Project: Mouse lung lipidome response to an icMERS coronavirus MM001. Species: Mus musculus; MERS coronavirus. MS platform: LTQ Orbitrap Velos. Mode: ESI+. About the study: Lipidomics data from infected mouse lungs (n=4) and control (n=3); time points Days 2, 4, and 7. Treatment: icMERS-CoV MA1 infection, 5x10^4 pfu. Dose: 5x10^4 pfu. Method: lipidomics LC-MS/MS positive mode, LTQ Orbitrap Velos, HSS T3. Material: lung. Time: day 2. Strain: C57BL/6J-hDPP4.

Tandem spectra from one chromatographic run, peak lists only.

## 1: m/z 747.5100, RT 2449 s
  184.057, 100
  185.136, 23
  313.354, 38
  337.326, 18
  364.322, 25
  365.396, 18
  383.473, 16
  384.282, 10
  507.787, 4
  509.398, 6
  523.448, 6
  531.542, 25
  545.514, 28
  553.700, 4
  562.676, 8
  574.649, 5
  575.695, 14
  605.743, 5
  606.632, 28
  623.759, 4
  649.643, 34
  673.678, 4
  687.685, 6
  689.528, 10
  711.597, 4
  729.676, 98
  730.759, 10
  739.105, 7

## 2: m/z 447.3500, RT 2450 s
  99.135, 5
  141.130, 20
  149.066, 1
  163.087, 1
  181.138, 1
  289.111, 31
  290.328, 1
  291.361, 1
  307.115, 12
  308.322, 1
  309.359, 2
  311.247, 1
  335.393, 1
  387.441, 1
  389.418, 2
  391.334, 3
  401.436, 1
  411.464, 2
  429.442, 100
  430.473, 3
  431.247, 3

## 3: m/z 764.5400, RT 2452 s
  91.887, 3
  106.916, 3
  109.102, 3
  111.140, 2
  119.085, 3
  123.014, 2
  136.862, 2
  149.120, 3
  184.073, 100
  185.077, 8
  232.052, 2
  233.915, 2
  290.931, 3
  320.705, 3
  339.289, 15
  341.244, 5
  388.428, 3
  428.256, 2
  509.510, 3
  557.925, 2
  623.505, 22

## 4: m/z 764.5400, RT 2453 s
  184.145, 8
  339.402, 2
  375.425, 2
  401.420, 2
  404.409, 6
  426.440, 2
  428.368, 2
  437.416, 4
  457.378, 2
  465.471, 2
  480.348, 3
  481.470, 2
  547.716, 2
  579.675, 5
  623.635, 100
  624.533, 4
  652.641, 2
  666.730, 3
  688.795, 2
  703.863, 2
  705.665, 6
  706.822, 4
  721.708, 3
  728.670, 4
  729.773, 3
  732.647, 3
  746.673, 46
  747.763, 6

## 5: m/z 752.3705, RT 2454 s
  184.037, 100
  185.010, 6
  227.235, 5
  364.300, 11
  389.345, 6
  392.424, 5
  395.463, 3
  451.328, 6
  479.413, 5
  557.591, 2
  600.022, 2
  605.636, 3
  611.609, 9
  653.733, 2
  654.683, 7
  665.568, 7
  671.574, 2
  676.721, 6
  689.564, 3
  693.508, 4
  694.629, 8
  707.687, 2
  709.521, 2
  717.574, 4
  720.544, 4
  733.789, 7
  734.641, 19
  735.589, 10

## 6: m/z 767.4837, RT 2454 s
  184.069, 1
  195.023, 27
  437.355, 1
  511.306, 2
  573.641, 27
  595.590, 100
  613.579, 4
  626.658, 2
  749.669, 4
  750.731, 2

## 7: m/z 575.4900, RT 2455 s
  121.080, 14
  131.123, 9
  133.068, 12
  145.123, 9
  147.193, 12
  149.112, 12
  151.144, 9
  159.133, 15
  161.186, 15
  175.146, 18
  176.139, 11
  239.303, 34
  261.296, 16
  262.287, 34
  300.331, 13
  313.347, 19
  314.354, 10
  317.316, 57
  318.337, 89
  319.366, 59
  334.356, 9
  500.596, 14
  501.652, 21
  515.514, 11
  518.658, 12
  519.552, 11
  557.607, 100
  558.581, 27

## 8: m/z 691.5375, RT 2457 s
  184.026, 100
  184.798, 4
  357.359, 2
  413.290, 3
  435.336, 1
  538.683, 2
  569.391, 1
  593.606, 1
  631.607, 1
  633.596, 4
  635.456, 1
  659.589, 2
  673.604, 31
  674.639, 4

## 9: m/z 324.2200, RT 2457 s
  109.101, 42
  123.117, 34
  137.120, 33
  149.023, 59
  181.168, 34
  282.281, 39
  282.317, 35
  306.170, 100
  306.207, 39

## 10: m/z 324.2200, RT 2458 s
  111.092, 4
  123.110, 2
  137.156, 5
  140.091, 2
  142.073, 2
  176.199, 2
  181.137, 5
  183.842, 5
  199.228, 2
  207.983, 3
  210.176, 6
  226.240, 2
  239.257, 3
  240.282, 7
  243.202, 2
  247.259, 3
  258.184, 2
  265.324, 7
  266.259, 2
  267.308, 5
  279.178, 100
  281.292, 2
  288.227, 4
  289.262, 3
  292.262, 3
  305.142, 3
  306.273, 51
  307.275, 15

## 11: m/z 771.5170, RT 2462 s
  93.070, 2
  95.086, 2
  104.106, 1
  109.102, 3
  119.086, 2
  120.966, 4
  121.100, 2
  125.000, 2
  184.073, 100
  185.077, 10
  195.004, 2
  313.277, 2
  314.276, 2
  315.280, 2
  337.272, 2
  431.222, 1
  431.723, 1
  432.225, 2
  434.236, 1
  459.247, 2
  460.252, 2
  525.467, 3
  543.475, 6
  587.458, 1
  588.468, 11
  599.502, 34
  673.513, 2
  712.459, 6

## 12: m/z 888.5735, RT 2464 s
  95.086, 6
  107.086, 5
  120.966, 21
  133.086, 4
  164.032, 22
  184.073, 100
  185.076, 4
  262.009, 26
  311.221, 3
  311.238, 3
  333.953, 3
  341.304, 12
  420.864, 5
  458.329, 4
  627.531, 11
  649.515, 38
  672.394, 3
  705.500, 8
  747.493, 7
  799.100, 4

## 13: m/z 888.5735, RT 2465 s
  262.115, 9
  528.456, 6
  549.599, 14
  599.685, 7
  627.735, 17
  628.637, 5
  649.619, 7
  685.775, 5
  689.948, 6
  690.769, 12
  703.748, 21
  744.530, 5
  747.609, 83
  775.851, 8
  790.905, 15
  801.462, 16
  812.722, 6
  828.805, 21
  829.646, 18
  830.711, 9
  838.532, 6
  844.614, 5
  845.849, 10
  852.666, 8
  853.784, 12
  856.740, 16
  870.705, 100
  871.743, 40

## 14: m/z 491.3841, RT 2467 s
  123.093, 7
  167.181, 4
  177.061, 3
  193.083, 3
  205.041, 3
  265.303, 3
  285.207, 4
  337.396, 3
  341.372, 3
  347.430, 3
  349.419, 3
  379.307, 2
  385.310, 3
  403.277, 8
  404.425, 3
  425.104, 4
  431.406, 12
  432.682, 4
  433.508, 22
  434.511, 6
  436.146, 3
  445.420, 10
  446.413, 5
  455.496, 12
  459.489, 6
  463.527, 6
  473.478, 100
  483.040, 9

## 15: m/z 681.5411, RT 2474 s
  351.368, 5
  395.454, 6
  399.111, 5
  531.797, 5
  540.635, 5
  549.439, 6
  551.622, 5
  555.573, 7
  561.770, 6
  569.764, 6
  576.792, 6
  583.625, 5
  586.604, 6
  587.645, 10
  605.531, 16
  607.535, 6
  621.515, 11
  623.718, 25
  625.474, 9
  635.679, 7
  636.608, 13
  645.698, 9
  646.789, 9
  649.797, 10
  663.665, 100
  664.610, 27
  672.964, 28
  673.632, 15

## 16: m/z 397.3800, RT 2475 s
  96.051, 4
  112.062, 7
  123.084, 2
  153.101, 10
  154.045, 3
  155.105, 12
  169.196, 2
  170.123, 18
  171.125, 11
  257.233, 2
  267.334, 3
  271.273, 6
  284.300, 100
  299.353, 2
  313.274, 3
  323.307, 3
  337.316, 9
  338.186, 3
  339.344, 7
  341.387, 8
  351.295, 2
  353.338, 2
  355.420, 3
  361.372, 4
  365.428, 2
  369.407, 5
  379.346, 47
  380.328, 15

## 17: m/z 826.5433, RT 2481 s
  184.088, 13
  341.416, 2
  385.343, 22
  392.407, 4
  414.471, 2
  435.352, 13
  441.527, 2
  442.335, 41
  444.316, 2
  508.408, 2
  516.375, 2
  524.416, 2
  558.484, 2
  562.585, 2
  586.484, 2
  606.557, 5
  631.690, 3
  641.636, 99
  642.739, 2
  667.590, 3
  685.689, 15
  739.641, 8
  767.777, 4
  768.788, 2
  790.712, 9
  794.631, 2
  808.686, 100
  809.646, 2

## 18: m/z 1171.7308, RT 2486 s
  447.509, 20
  480.519, 43
  499.352, 15
  619.727, 36
  687.713, 57
  706.553, 43
  711.451, 19
  814.593, 18
  819.708, 40
  830.887, 18
  844.909, 20
  847.926, 43
  858.653, 33
  885.553, 31
  889.753, 20
  897.979, 23
  961.261, 22
  981.870, 19
  1031.156, 20
  1039.928, 22
  1067.789, 40
  1082.919, 30
  1112.906, 25
  1121.801, 23
  1128.095, 22
  1139.741, 18
  1143.899, 19
  1153.996, 100

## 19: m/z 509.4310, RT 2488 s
  109.133, 3
  187.195, 5
  225.266, 6
  227.184, 3
  281.338, 3
  293.241, 3
  323.293, 3
  325.374, 4
  378.458, 3
  396.439, 13
  398.360, 3
  405.402, 3
  411.455, 13
  412.421, 4
  421.736, 6
  445.685, 3
  446.471, 5
  450.682, 4
  451.511, 10
  453.375, 5
  464.410, 6
  473.537, 8
  474.463, 6
  477.474, 3
  491.519, 100
  492.508, 20
  493.314, 3
  500.859, 5

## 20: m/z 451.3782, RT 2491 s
  107.118, 2
  123.119, 7
  125.138, 9
  135.132, 24
  166.210, 3
  167.100, 23
  181.225, 3
  185.126, 24
  267.288, 12
  293.344, 2
  322.356, 11
  323.389, 7
  325.244, 5
  326.259, 3
  335.336, 2
  351.406, 2
  363.383, 2
  380.384, 2
  381.416, 3
  392.452, 3
  393.483, 6
  395.404, 24
  409.390, 3
  410.414, 4
  415.508, 10
  433.468, 100
  434.476, 42
  435.469, 2

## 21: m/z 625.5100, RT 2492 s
  143.128, 19
  145.064, 17
  157.067, 13
  159.120, 19
  169.124, 13
  171.102, 25
  183.075, 13
  201.132, 15
  211.174, 14
  225.227, 15
  238.254, 13
  239.178, 16
  240.246, 15
  241.227, 14
  313.291, 64
  314.310, 100
  315.280, 57
  339.290, 45
  341.333, 26
  345.315, 22
  367.190, 14
  368.319, 26
  369.294, 28
  425.304, 53
  513.431, 16
  569.435, 23
  607.587, 40
  608.518, 14

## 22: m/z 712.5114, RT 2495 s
  155.085, 15
  211.109, 23
  302.325, 24
  375.428, 13
  394.323, 12
  395.242, 12
  449.371, 15
  450.416, 12
  451.444, 11
  456.340, 11
  457.399, 14
  572.755, 37
  576.560, 29
  577.655, 37
  578.663, 12
  601.806, 11
  605.676, 16
  615.668, 19
  637.593, 14
  650.408, 47
  653.644, 15
  655.706, 30
  657.599, 13
  664.043, 11
  681.711, 20
  695.729, 95
  696.469, 100
  697.500, 13

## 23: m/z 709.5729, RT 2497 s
  184.076, 2
  289.319, 2
  299.229, 2
  341.338, 1
  453.404, 2
  477.450, 3
  482.412, 1
  483.513, 2
  523.654, 12
  524.559, 100
  525.436, 1
  528.674, 1
  529.679, 1
  537.668, 3
  619.601, 3
  633.605, 1
  645.740, 4
  649.804, 1
  650.595, 3
  651.593, 6
  653.467, 2
  664.550, 2
  673.709, 1
  677.590, 78
  690.875, 2
  691.634, 11
  692.680, 8
  701.122, 2

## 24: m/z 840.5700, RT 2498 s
  184.033, 14
  478.482, 4
  479.378, 4
  485.281, 7
  574.578, 4
  580.454, 4
  590.541, 3
  596.504, 4
  605.613, 8
  622.579, 3
  623.542, 24
  641.545, 3
  655.669, 100
  663.398, 4
  699.552, 20
  742.490, 5
  745.635, 3
  763.630, 3
  777.722, 7
  781.665, 6
  782.714, 8
  787.856, 4
  804.666, 5
  805.731, 10
  808.725, 9
  819.502, 4
  822.682, 79
  823.667, 8

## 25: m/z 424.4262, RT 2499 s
  123.062, 3
  128.928, 2
  165.213, 4
  215.247, 2
  221.236, 2
  229.230, 2
  233.234, 2
  278.349, 2
  282.062, 2
  295.202, 3
  322.305, 3
  323.388, 2
  334.300, 2
  350.292, 6
  351.791, 2
  360.930, 2
  364.306, 8
  365.436, 6
  366.404, 3
  367.350, 4
  369.394, 4
  379.371, 3
  382.443, 5
  388.398, 9
  397.439, 2
  406.444, 100
  407.445, 31
  416.080, 2

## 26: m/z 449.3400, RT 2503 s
  109.064, 4
  123.055, 7
  137.165, 2
  151.061, 7
  155.043, 2
  165.106, 4
  179.196, 2
  191.204, 3
  211.086, 2
  238.244, 37
  239.274, 2
  291.349, 2
  295.346, 2
  309.262, 2
  313.278, 21
  314.323, 3
  320.311, 100
  367.441, 4
  377.388, 2
  389.402, 5
  391.399, 6
  393.358, 3
  407.376, 2
  413.463, 6
  421.379, 2
  431.417, 59
  432.436, 8
  433.306, 2

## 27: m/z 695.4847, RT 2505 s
  341.350, 8
  407.459, 6
  438.434, 8
  439.442, 10
  523.808, 7
  538.709, 5
  564.721, 6
  587.541, 8
  597.658, 14
  601.544, 12
  605.662, 7
  614.679, 15
  617.911, 6
  619.651, 12
  631.931, 6
  632.705, 23
  635.583, 16
  637.580, 42
  639.338, 7
  649.487, 6
  650.640, 6
  659.761, 14
  660.654, 8
  663.617, 47
  676.998, 12
  677.708, 100
  678.523, 34
  679.282, 9

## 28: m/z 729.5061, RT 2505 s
  93.070, 2
  95.086, 5
  97.101, 1
  98.985, 3
  109.102, 4
  123.117, 2
  125.000, 3
  135.116, 2
  155.010, 21
  164.050, 1
  184.073, 100
  185.077, 17
  186.078, 11
  211.120, 1
  239.237, 2
  263.238, 2
  313.275, 4
  337.274, 57
  551.161, 2
  639.166, 1
  645.661, 1
  729.497, 2

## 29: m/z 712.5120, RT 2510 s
  155.177, 19
  161.148, 9
  199.120, 7
  211.150, 11
  263.310, 16
  283.302, 14
  375.292, 19
  393.390, 20
  394.383, 6
  439.391, 6
  450.406, 14
  455.412, 12
  456.494, 21
  483.496, 6
  523.572, 22
  558.688, 12
  571.654, 7
  575.801, 18
  576.659, 38
  577.527, 9
  604.670, 9
  636.791, 8
  679.896, 9
  680.785, 7
  693.523, 8
  694.599, 35
  695.564, 100
  703.879, 10

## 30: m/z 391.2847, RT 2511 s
  113.142, 36
  149.004, 96
  167.053, 17
  261.157, 19
  279.169, 100
  374.203, 1

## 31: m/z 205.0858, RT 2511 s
  101.099, 4
  109.094, 3
  121.119, 2
  144.110, 3
  145.002, 3
  147.185, 4
  149.036, 100
  164.044, 19
  177.107, 2
  187.071, 11
  188.168, 3

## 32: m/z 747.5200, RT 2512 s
  184.063, 75
  185.019, 19
  337.319, 76
  364.354, 17
  365.371, 10
  383.408, 4
  384.439, 9
  393.476, 6
  447.350, 3
  465.692, 4
  491.450, 4
  507.460, 4
  562.677, 3
  591.550, 4
  606.674, 10
  621.651, 4
  624.696, 3
  635.796, 4
  649.702, 4
  687.678, 5
  689.545, 9
  691.693, 3
  701.664, 3
  704.874, 4
  711.675, 39
  712.528, 4
  729.612, 100
  730.752, 19

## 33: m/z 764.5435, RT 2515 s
  184.063, 14
  281.353, 5
  364.449, 3
  375.355, 46
  390.370, 3
  401.374, 27
  404.377, 7
  465.499, 6
  480.320, 3
  524.418, 2
  547.688, 11
  579.637, 4
  597.772, 2
  623.026, 5
  623.680, 100
  624.303, 4
  666.798, 4
  674.653, 3
  706.739, 8
  721.544, 3
  728.627, 3
  729.700, 7
  732.598, 3
  734.256, 3
  743.036, 2
  746.717, 53
  747.749, 11
  756.291, 3

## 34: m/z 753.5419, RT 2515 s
  125.000, 3
  184.073, 100
  185.077, 12
  203.179, 1
  212.964, 1
  269.227, 3
  287.237, 4
  313.274, 13
  361.274, 3
  523.460, 1
  526.667, 1

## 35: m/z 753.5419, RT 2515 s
  184.073, 61
  185.085, 10
  227.259, 4
  231.085, 7
  269.289, 11
  287.272, 6
  313.274, 35
  361.300, 37
  393.366, 3
  449.359, 6
  491.464, 3
  496.529, 6
  497.424, 7
  503.439, 3
  523.638, 5
  599.622, 5
  611.822, 3
  612.677, 8
  655.821, 5
  677.736, 3
  693.622, 3
  695.572, 3
  709.586, 3
  717.856, 4
  718.678, 7
  721.894, 5
  735.599, 100
  736.635, 8

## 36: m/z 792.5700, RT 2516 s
  184.119, 18
  337.358, 100
  338.363, 2
  452.389, 3
  519.741, 5
  526.407, 2
  547.729, 7
  573.744, 2
  574.643, 3
  575.716, 12
  597.800, 4
  607.772, 3
  621.707, 6
  631.918, 3
  651.660, 22
  694.716, 2
  711.664, 25
  729.119, 4
  729.769, 14
  732.679, 3
  734.778, 3
  746.575, 2
  747.810, 4
  757.775, 4
  758.745, 3
  760.609, 8
  774.741, 31
  775.737, 2

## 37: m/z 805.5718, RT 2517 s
  184.125, 13
  185.120, 3
  340.404, 3
  365.358, 3
  469.468, 13
  577.707, 3
  619.693, 9
  620.669, 75
  633.859, 3
  651.682, 5
  663.686, 5
  664.621, 21
  665.728, 4
  675.710, 4
  693.691, 8
  705.846, 4
  707.758, 5
  717.660, 3
  729.519, 3
  731.782, 10
  745.728, 6
  746.716, 6
  747.779, 8
  769.580, 4
  773.581, 4
  777.290, 3
  787.735, 100
  788.826, 6

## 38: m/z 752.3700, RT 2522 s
  184.038, 100
  184.904, 3
  227.191, 3
  363.313, 4
  364.258, 2
  389.388, 1
  392.346, 2
  415.392, 1
  425.408, 2
  451.425, 1
  466.398, 1
  479.459, 3
  496.383, 6
  523.655, 2
  605.768, 2
  611.628, 8
  654.748, 2
  676.674, 1
  689.710, 1
  692.549, 2
  693.493, 1
  694.582, 1
  708.723, 2
  717.511, 2
  720.709, 2
  733.687, 3
  734.689, 18
  735.688, 5

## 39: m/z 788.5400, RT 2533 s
  184.063, 69
  185.047, 7
  364.301, 4
  385.355, 6
  390.273, 3
  399.336, 9
  404.412, 6
  522.484, 3
  602.341, 3
  603.683, 87
  610.777, 3
  615.646, 3
  616.661, 4
  629.717, 3
  647.633, 62
  690.655, 4
  712.496, 3
  728.712, 3
  729.586, 3
  730.630, 6
  743.752, 3
  745.619, 3
  752.864, 3
  756.237, 6
  756.857, 3
  770.674, 100
  771.766, 14
  780.100, 3

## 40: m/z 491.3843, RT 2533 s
  151.126, 3
  183.916, 2
  205.243, 2
  269.294, 2
  347.404, 3
  351.364, 2
  365.432, 2
  378.367, 3
  391.299, 2
  393.466, 2
  399.298, 5
  403.051, 2
  415.323, 2
  419.298, 2
  429.404, 4
  431.497, 12
  432.394, 2
  433.470, 15
  435.411, 6
  444.335, 3
  446.511, 5
  447.421, 2
  455.529, 4
  456.313, 4
  459.530, 7
  473.520, 100
  474.437, 19
  483.364, 4

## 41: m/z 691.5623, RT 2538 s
  184.097, 68
  323.152, 7
  365.366, 7
  393.454, 8
  413.303, 31
  435.486, 10
  535.704, 11
  538.664, 12
  550.628, 14
  574.552, 7
  576.747, 13
  601.705, 11
  614.630, 10
  615.648, 12
  618.522, 7
  631.595, 20
  632.823, 12
  633.625, 72
  634.835, 9
  635.627, 10
  646.181, 7
  655.674, 9
  656.612, 8
  659.468, 28
  672.906, 27
  673.653, 100
  674.685, 32
  682.547, 8

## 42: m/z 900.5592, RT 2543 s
  269.100, 7
  386.126, 10
  516.411, 9
  545.565, 6
  589.539, 7
  599.586, 10
  601.723, 12
  603.683, 14
  627.491, 8
  652.501, 7
  671.184, 7
  681.726, 6
  715.699, 21
  728.616, 6
  757.800, 6
  770.673, 8
  772.497, 8
  813.595, 19
  815.595, 18
  821.761, 9
  840.649, 22
  842.100, 15
  850.997, 9
  864.674, 10
  866.017, 11
  868.513, 15
  882.712, 100
  883.642, 38

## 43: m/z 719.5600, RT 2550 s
  104.107, 1
  125.000, 3
  184.073, 100
  185.077, 26
  186.077, 11
  195.003, 4

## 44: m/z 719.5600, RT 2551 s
  184.025, 100
  185.021, 27
  186.034, 10
  547.439, 1
  548.655, 7
  578.672, 1
  593.518, 1
  621.686, 3
  643.552, 1
  659.601, 2
  661.584, 2
  688.726, 1
  700.866, 4
  701.709, 26
  702.568, 3

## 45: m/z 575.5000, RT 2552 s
  121.114, 1
  135.057, 1
  137.138, 1
  149.084, 1
  151.092, 2
  153.187, 1
  163.127, 1
  167.969, 1
  184.083, 1
  219.152, 1
  237.217, 3
  239.244, 1
  247.240, 1
  263.200, 1
  265.249, 6
  293.251, 1
  313.378, 1
  318.072, 2
  319.225, 3
  320.158, 1
  321.392, 1
  337.256, 1
  501.516, 2
  517.480, 1
  543.501, 1
  557.488, 8
  558.517, 2
  575.504, 100

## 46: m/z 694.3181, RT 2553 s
  181.222, 1
  184.122, 2
  185.204, 1
  235.263, 2
  255.276, 1
  319.374, 24
  337.389, 100
  355.319, 6
  437.355, 1
  553.644, 2
  576.642, 1
  579.724, 2
  618.665, 1
  631.633, 4
  635.678, 1
  636.665, 3
  649.125, 1
  649.818, 3
  659.038, 1
  662.738, 3
  675.715, 4
  676.700, 10
  677.690, 4

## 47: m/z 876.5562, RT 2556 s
  95.085, 2
  96.922, 2
  125.000, 3
  164.154, 2
  184.073, 100
  185.980, 2
  207.999, 3
  235.044, 2
  313.279, 3
  347.217, 2
  391.327, 2
  410.373, 2
  441.072, 2
  623.504, 18
  625.301, 2
  691.526, 10
  723.047, 2
  732.748, 2
  788.216, 2
  797.506, 2

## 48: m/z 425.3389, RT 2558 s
  109.102, 5
  165.200, 6
  193.227, 6
  271.332, 7
  299.350, 11
  307.330, 4
  311.383, 4
  327.391, 4
  351.389, 8
  355.354, 5
  365.425, 18
  367.327, 10
  369.320, 26
  379.423, 6
  381.381, 7
  383.464, 9
  389.430, 11
  406.733, 12
  407.440, 100
  408.395, 28

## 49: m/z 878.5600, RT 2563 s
  184.092, 6
  311.364, 6
  493.320, 7
  551.042, 5
  594.517, 6
  599.679, 9
  601.526, 5
  623.648, 7
  624.651, 10
  625.628, 7
  679.512, 6
  693.564, 28
  737.628, 5
  743.657, 7
  760.621, 6
  761.948, 6
  780.765, 21
  791.546, 31
  816.669, 5
  818.707, 9
  819.721, 18
  820.653, 100
  842.912, 7
  843.861, 7
  846.652, 11
  860.764, 71
  861.795, 18
  869.799, 5

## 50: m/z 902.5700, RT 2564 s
  287.104, 100
  583.758, 4
  599.605, 5
  600.610, 4
  605.620, 5
  615.826, 6
  623.674, 8
  625.646, 18
  639.700, 17
  647.395, 8
  660.611, 4
  717.806, 8
  741.554, 8
  760.751, 5
  761.855, 4
  784.917, 5
  804.761, 20
  815.701, 15
  842.779, 11
  843.823, 5
  844.749, 25
  848.831, 4
  866.839, 5
  869.858, 4
  870.738, 7
  884.751, 71
  885.722, 16
  900.098, 4

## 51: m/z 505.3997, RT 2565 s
  163.131, 2
  193.242, 3
  209.261, 3
  221.223, 2
  249.289, 4
  277.261, 2
  307.309, 3
  348.779, 2
  363.291, 2
  364.241, 2
  391.408, 2
  403.462, 3
  407.408, 3
  429.484, 2
  431.424, 4
  442.256, 3
  447.462, 10
  448.530, 3
  449.551, 8
  460.511, 3
  469.549, 11
  470.411, 2
  474.360, 2
  475.660, 2
  487.555, 100
  488.540, 10
  489.325, 3
  497.156, 11
